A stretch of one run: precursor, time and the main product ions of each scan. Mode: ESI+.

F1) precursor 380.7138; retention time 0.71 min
252.0721 100
162.0768 26
192.0512 18
234.0616 17
188.0561 16
136.0616 14
206.0669 12
253.0748 5
145.0965 4
173.0916 3
148.0612 3
147.1119 2
101.0709 2
329.1448 1

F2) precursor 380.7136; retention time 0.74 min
252.0721 100
162.0769 30
192.0512 22
188.0560 21
234.0618 19
136.0615 19
206.0668 12
145.0968 12
173.0914 12
147.1125 7
155.0809 6
101.0711 6
201.0865 6
253.0740 5

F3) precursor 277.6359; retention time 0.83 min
120.0805 100
103.0542 20
130.0863 18
129.1020 13
84.0815 12
104.0537 10
258.1448 8
188.0731 7
147.1125 7
121.0837 6
158.0962 5
203.1167 5
170.0619 4
84.0452 4

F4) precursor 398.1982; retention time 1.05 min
136.0746 100
129.1021 27
130.0863 23
147.1109 16
157.0978 14
119.0496 13
329.1841 11
137.0808 10
187.0694 10
110.0707 8
183.1116 8
218.1495 8
240.1335 7
91.0550 7

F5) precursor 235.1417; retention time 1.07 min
110.0712 100
178.1337 16
223.1574 12
164.1178 12
120.0808 11
166.0601 10
111.0749 6
176.1153 6
93.0443 6
220.1082 5
209.1411 5
86.0990 4
95.0602 4
72.0833 4

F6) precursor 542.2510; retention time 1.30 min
223.1078 100
136.0742 33
251.1037 16
224.1082 16
302.0975 14
234.1470 13
178.0860 10
173.0546 9
345.1806 8
373.1314 7
433.2451 7
200.1008 6
129.1005 6
344.1973 5

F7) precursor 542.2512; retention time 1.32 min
223.1070 100
136.0758 35
251.1020 19
224.1090 16
178.0862 15
302.0974 14
345.1771 10
497.2042 9
433.2448 9
245.0762 8
234.1424 8
173.0577 7
373.1349 7
200.1040 7

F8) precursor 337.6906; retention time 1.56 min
206.1170 100
107.0499 29
207.1199 17
130.0855 10
136.0751 9
120.0811 8
110.0724 7
149.0607 7
86.0974 7
147.1099 5
84.0467 4
158.0915 4
116.0679 4
129.1018 3

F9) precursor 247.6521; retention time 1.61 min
120.0807 100
103.0546 24
84.0815 16
130.0859 16
173.1287 11
121.0830 10
128.1065 9
147.1126 7
72.0816 4
104.0581 4
129.1049 4
93.0705 3
176.1066 3
127.1222 2

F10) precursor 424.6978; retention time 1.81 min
120.0809 100
215.1391 91
255.1445 34
343.2103 14
70.0653 13
288.0799 13
121.0837 12
169.0983 10
173.0546 9
175.1176 9
272.1713 9
129.1009 8
191.1176 7
248.1590 7

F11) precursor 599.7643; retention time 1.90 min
136.0754 100
348.1177 15
137.0789 13
562.2897 11
175.0717 10
302.0979 8
373.1321 8
345.1751 8
235.1406 8
433.2364 8
366.1278 8
338.1344 7
234.1432 6
362.2073 6

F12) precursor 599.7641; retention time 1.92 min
136.0760 100
348.1188 23
235.1459 13
175.0697 12
302.1015 11
137.0786 10
433.2422 9
373.1340 9
234.1436 8
362.1949 8
173.0563 7
203.0655 7
147.1099 6
344.1931 6

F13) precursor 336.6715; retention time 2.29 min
124.0867 100
136.0753 98
170.0922 97
281.1238 28
91.0545 23
119.0495 23
299.1351 20
235.1201 12
137.0794 12
183.1499 11
70.0684 10
171.0971 9
147.0440 8
263.1124 8

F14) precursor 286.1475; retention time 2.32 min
120.0806 100
136.0757 80
130.0872 18
84.0813 13
147.1099 12
103.0550 12
193.0968 11
129.1018 10
110.0703 9
177.1012 8
121.0854 8
91.0546 6
119.0475 5
86.0969 5

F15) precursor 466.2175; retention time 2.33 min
205.0462 100
463.1584 38
136.0743 31
110.0714 24
120.0803 18
206.0495 17
266.0775 16
464.1614 16
129.0995 10
147.1132 8
167.0858 7
86.0969 7
422.2173 7
147.0760 6

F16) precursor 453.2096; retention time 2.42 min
120.0805 100
177.1022 61
255.1445 32
343.2095 23
175.1183 16
272.1717 12
288.0824 12
205.0964 12
121.0836 9
178.1053 8
256.1481 7
158.0918 6
359.1186 6
173.0554 6

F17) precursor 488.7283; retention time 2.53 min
120.0806 100
255.1450 30
343.2090 25
177.1023 14
458.2359 14
175.1185 11
121.0841 11
272.1717 9
288.0827 9
276.1343 8
129.0658 6
205.0973 6
191.1182 6
359.1205 5

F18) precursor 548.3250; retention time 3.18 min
199.1808 100
244.1658 92
86.0973 69
325.1874 58
231.0979 50
358.2090 42
203.1025 41
227.1754 41
211.1443 36
183.1489 35
302.1349 26
341.1829 20
147.1129 20
396.2253 17

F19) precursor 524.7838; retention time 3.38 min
136.0758 100
171.1485 57
215.1383 37
159.0916 35
120.0819 32
86.0968 30
201.1231 29
129.1023 26
175.1158 25
344.1820 23
187.1435 22
299.1729 21
158.0933 20
404.2279 19

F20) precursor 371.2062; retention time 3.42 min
110.0723 100
120.0808 74
86.0966 43
166.0857 37
255.1464 36
136.0759 30
129.1035 28
185.1652 22
175.1185 22
155.1187 20
143.1162 17
183.1131 16
70.0673 16
272.1710 15

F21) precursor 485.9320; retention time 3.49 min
110.0713 100
120.0812 85
136.0755 78
187.1085 67
237.1241 47
235.1178 35
129.1028 28
147.1131 23
229.1539 23
166.0608 21
86.0967 21
207.1217 21
192.1019 20
130.0857 19

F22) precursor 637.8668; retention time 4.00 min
227.1748 100
199.1801 70
326.2435 37
86.0973 19
136.0749 17
228.1780 17
171.1487 15
344.1826 14
175.1189 12
199.1441 11
284.1389 11
404.2255 9
213.1592 9
200.1833 9

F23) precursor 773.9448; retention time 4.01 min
480.2781 100
462.2673 51
126.0217 32
481.2814 31
337.2528 20
463.2701 15
355.2635 15
498.2882 11
482.2791 10
464.2683 5
338.2554 5
356.2676 4
319.2417 4
229.1558 4

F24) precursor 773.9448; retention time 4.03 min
480.2779 100
462.2677 49
126.0218 32
481.2812 31
337.2529 20
463.2708 16
355.2634 14
498.2885 10
482.2795 9
319.2417 6
464.2679 5
338.2562 5
356.2674 4
450.2673 4

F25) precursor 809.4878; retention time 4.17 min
244.1640 100
413.2150 74
200.1023 72
526.2935 51
809.4863 42
213.1607 39
385.2158 38
214.1177 37
314.1462 36
623.3548 36
498.3040 34
396.1884 32
325.1540 31
86.0964 31

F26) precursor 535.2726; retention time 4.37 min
462.2668 100
337.2534 36
148.0031 32
463.2701 28
484.2493 25
500.2152 21
502.2593 16
319.2417 15
395.2548 15
126.0221 14
413.2663 13
518.2244 12
227.1426 9
464.2677 9

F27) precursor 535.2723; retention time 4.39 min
462.2675 100
337.2526 45
148.0035 31
463.2718 28
484.2498 23
500.2140 17
502.2578 14
413.2672 14
319.2429 12
120.0807 11
518.2228 11
520.2691 11
395.2563 10
338.2559 10

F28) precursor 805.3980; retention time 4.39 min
120.0807 100
215.1023 93
362.1710 89
187.1078 82
462.2665 40
233.1644 28
717.3187 25
363.1732 18
261.1588 17
425.2142 16
554.2568 16
718.3266 13
216.1050 12
475.2560 11

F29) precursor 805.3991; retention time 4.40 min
120.0808 100
187.1076 91
215.1022 89
362.1717 79
233.1652 30
717.3206 28
462.2662 28
554.2568 21
425.2139 19
363.1753 17
261.1601 16
317.1489 13
718.3246 12
475.2553 12

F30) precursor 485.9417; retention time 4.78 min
412.2852 100
337.2524 48
413.2878 43
465.2920 27
159.1157 25
319.2427 23
209.1351 18
430.2965 18
338.2546 16
126.0208 16
470.2911 15
201.1244 14
355.2630 12
149.1361 11

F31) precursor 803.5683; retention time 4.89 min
341.2473 100
359.2577 47
342.2513 25
353.2478 10
360.2623 9
323.2347 5
371.2602 4
354.2507 3
324.2422 3
389.2666 3
343.2528 3
377.2690 3
335.2401 2
281.2278 2

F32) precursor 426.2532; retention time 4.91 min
353.2482 100
335.2365 47
371.2593 29
354.2514 27
245.1541 16
271.1694 14
317.2247 13
243.1386 12
307.2420 12
336.2421 11
297.1858 11
227.1438 10
235.1488 10
197.1314 10

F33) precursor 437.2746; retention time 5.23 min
355.2625 100
409.1825 60
427.1938 38
356.2664 30
410.1882 20
245.1560 13
428.2016 11
407.1690 11
227.1793 9
199.1463 8
434.2867 7
405.1509 7
408.1708 6
213.1664 6

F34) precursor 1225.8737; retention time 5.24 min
373.2748 100
355.2641 56
817.5853 29
374.2781 25
818.5887 15
356.2675 14
799.5746 9
391.2855 8
800.5778 4
819.5915 4
375.2810 4
781.5642 3
392.2887 2
357.2702 2

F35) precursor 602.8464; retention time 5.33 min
251.1016 100
393.1390 72
86.0979 45
342.2019 30
245.1844 28
136.0749 25
279.0971 24
506.2261 21
132.1014 21
228.1350 18
394.1504 16
200.1408 15
229.1140 15
199.1789 14

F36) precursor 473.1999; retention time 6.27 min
337.2753 100
306.2806 23
405.1653 22
423.1738 18
299.2582 10
473.1996 8
109.1009 6
337.2088 4
95.0872 4
263.2347 4
98.9859 4
93.0715 4
369.1407 4
387.1528 4

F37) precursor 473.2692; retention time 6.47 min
433.2349 100
313.2752 62
449.2010 37
467.2120 20
308.9484 15
195.0046 14
228.9803 13
450.2032 13
353.2690 11
434.2428 10
415.2234 10
314.2822 9
364.9734 8
326.9553 8

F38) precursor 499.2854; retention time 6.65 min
459.2506 100
475.2169 76
339.2919 47
476.2183 22
460.2562 15
441.2403 12
195.0032 11
120.9660 9
457.2022 9
419.1987 7
467.2989 7
154.9421 7
340.2976 7
379.2795 6

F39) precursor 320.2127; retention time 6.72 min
301.1698 100
283.1599 62
149.0121 27
131.0009 18
302.1759 15
167.0239 10
223.0506 9
112.0289 9
265.1484 8
121.0329 7
284.1656 7
79.0538 5
69.0703 5
121.1055 4

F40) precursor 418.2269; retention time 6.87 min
321.1448 100
146.9817 80
221.0541 48
322.1482 14
203.0440 12
141.0881 11
165.0013 9
345.1961 8
120.9666 5

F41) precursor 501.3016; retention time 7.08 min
461.2672 100
341.3075 56
477.2314 40
495.2429 23
308.9466 19
462.2715 15
195.0043 13
342.3104 12
478.2342 12
443.2570 11
228.9798 10
364.9725 10
381.2999 7
326.9553 7

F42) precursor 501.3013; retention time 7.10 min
461.2679 100
341.3085 50
477.2343 34
495.2443 20
308.9477 18
195.0033 15
462.2702 13
228.9783 11
342.3098 11
364.9762 11
478.2329 10
443.2580 8
154.9425 8
210.9724 7

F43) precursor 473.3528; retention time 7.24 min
303.1858 100
322.2288 83
217.1289 70
223.0499 53
149.0132 46
359.2138 45
112.0286 42
285.1752 33
377.2212 32
322.7320 30
131.0027 20
167.0240 19
321.1973 11
304.1901 11

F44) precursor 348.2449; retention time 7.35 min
311.1923 100
329.2026 72
112.0292 49
131.0024 40
149.0129 35
223.0489 33
167.0242 31
121.0337 19
293.1823 19
330.2044 17
93.0229 14
312.1957 13
95.0860 8
230.1366 7

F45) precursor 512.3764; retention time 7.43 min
348.2448 100
311.1913 73
348.7462 56
329.2020 51
230.1363 49
223.0499 21
112.0290 16
312.1956 16
349.2485 15
149.0129 15
193.1176 14
293.1797 14
131.0018 12
385.2294 11

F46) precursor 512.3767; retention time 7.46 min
348.2445 100
311.1920 69
230.1361 50
329.2021 45
348.7468 44
223.0496 18
112.0282 17
193.1176 15
293.1798 13
385.2288 13
312.1944 12
349.2478 12
149.0125 11
367.2195 11

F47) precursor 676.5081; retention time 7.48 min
351.2531 100
348.2448 17
352.2576 15
348.7452 8
230.1378 4
349.2467 2
311.1917 1
329.2029 1
347.2632 1
385.2250 1

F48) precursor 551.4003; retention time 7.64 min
374.2602 100
337.2069 83
374.7620 56
206.1255 33
197.1205 31
369.3387 28
149.0132 23
131.0026 17
243.1435 17
319.1959 16
375.2637 15
338.2101 14
167.0229 14
355.2190 11

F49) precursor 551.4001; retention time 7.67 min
374.2598 100
337.2073 72
374.7615 56
197.1205 29
206.1254 25
149.0128 21
369.3383 18
243.1446 17
319.1963 16
338.2106 15
131.0018 15
375.2624 14
355.2166 10
263.2388 9

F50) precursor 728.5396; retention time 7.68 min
377.2683 100
374.2599 79
374.7616 41
378.2715 16
375.2631 12
337.2065 7
197.1204 6
206.1252 6
243.1436 5
375.7637 2
393.2335 2
376.2574 2
319.1973 2
337.2753 2

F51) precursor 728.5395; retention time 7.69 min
377.2684 100
374.2600 44
374.7611 23
378.2719 16
375.2628 7
337.2067 5
197.1202 4
206.1247 3
243.1437 3
375.7634 1
376.2586 1
379.2760 1
337.2748 1
393.2343 1

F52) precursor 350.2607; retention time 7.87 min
331.2172 100
112.0298 86
223.0483 74
149.0116 62
313.2047 50
131.0027 49
167.0243 25
93.0208 22
332.2219 16
295.1911 14
121.0340 13
314.2102 11
103.0228 9
313.2705 8

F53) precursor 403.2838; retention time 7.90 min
403.2833 100
120.0811 27
166.0849 5
121.0836 3
121.1022 2
329.1985 2
93.0723 2
298.2612 2
311.1899 1
131.0014 1
103.0528 1
95.0846 1
135.1190 1
137.1322 1

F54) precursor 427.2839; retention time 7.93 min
427.2822 100
311.2957 21
116.0719 6
130.0479 6
162.0771 5
164.9847 3
347.1877 3
148.9924 3
69.0342 2
95.0854 2
121.0995 2

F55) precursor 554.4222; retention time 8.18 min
376.2756 100
244.1522 57
376.7790 43
339.2217 42
357.2313 24
149.0127 15
223.0493 14
112.0289 13
340.2216 12
377.2736 12
395.2489 10
207.1336 10
339.2944 10
321.2101 9

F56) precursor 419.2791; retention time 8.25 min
419.2806 100
155.0112 38
98.9838 11
123.1169 6
337.2773 5

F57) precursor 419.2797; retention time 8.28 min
419.2794 100
155.0112 31
98.9829 6
337.2828 5
321.1473 4

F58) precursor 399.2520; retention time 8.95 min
399.2534 100
132.1033 11
301.1460 6
72.0813 6
115.9636 5

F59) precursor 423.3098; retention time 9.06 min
423.3086 100
189.0059 18
313.2733 18
174.9895 13
177.0058 10
191.0026 9
187.0265 7
145.0163 7
377.2259 7
145.0837 7
421.2260 7
116.9795 7
176.9834 7
170.9965 6

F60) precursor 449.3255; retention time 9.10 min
449.3246 100
311.2588 13
152.0520 10
173.1168 9
301.0728 6
427.2108 5
312.2676 5
447.3172 4

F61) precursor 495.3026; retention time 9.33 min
495.3003 100
494.5691 22
495.5790 5

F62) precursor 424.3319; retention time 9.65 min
165.0907 100
205.1233 16
81.0704 11
166.0940 10
95.0858 9
164.0819 8
203.1078 7
121.1000 6
191.1060 6
137.1321 6
137.0951 6
231.1369 6
135.1169 5
109.1005 4

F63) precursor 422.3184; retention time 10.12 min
422.3195 100
165.0915 23
203.1077 17
218.1299 15
217.1204 14
231.1376 10
189.0900 9
407.2939 8
243.1409 8
216.1160 7
230.1286 7
271.1656 7
255.1374 6
109.0999 6

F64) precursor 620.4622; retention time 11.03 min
540.0064 100
477.9898 42
558.0186 35
475.9945 21
393.9700 18
455.9861 18
415.9730 13
413.9768 13
541.0109 10
351.9596 9
331.9541 7
457.9834 6
289.9415 6
353.9563 5

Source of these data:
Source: Mus musculus
MS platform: impact
Preparation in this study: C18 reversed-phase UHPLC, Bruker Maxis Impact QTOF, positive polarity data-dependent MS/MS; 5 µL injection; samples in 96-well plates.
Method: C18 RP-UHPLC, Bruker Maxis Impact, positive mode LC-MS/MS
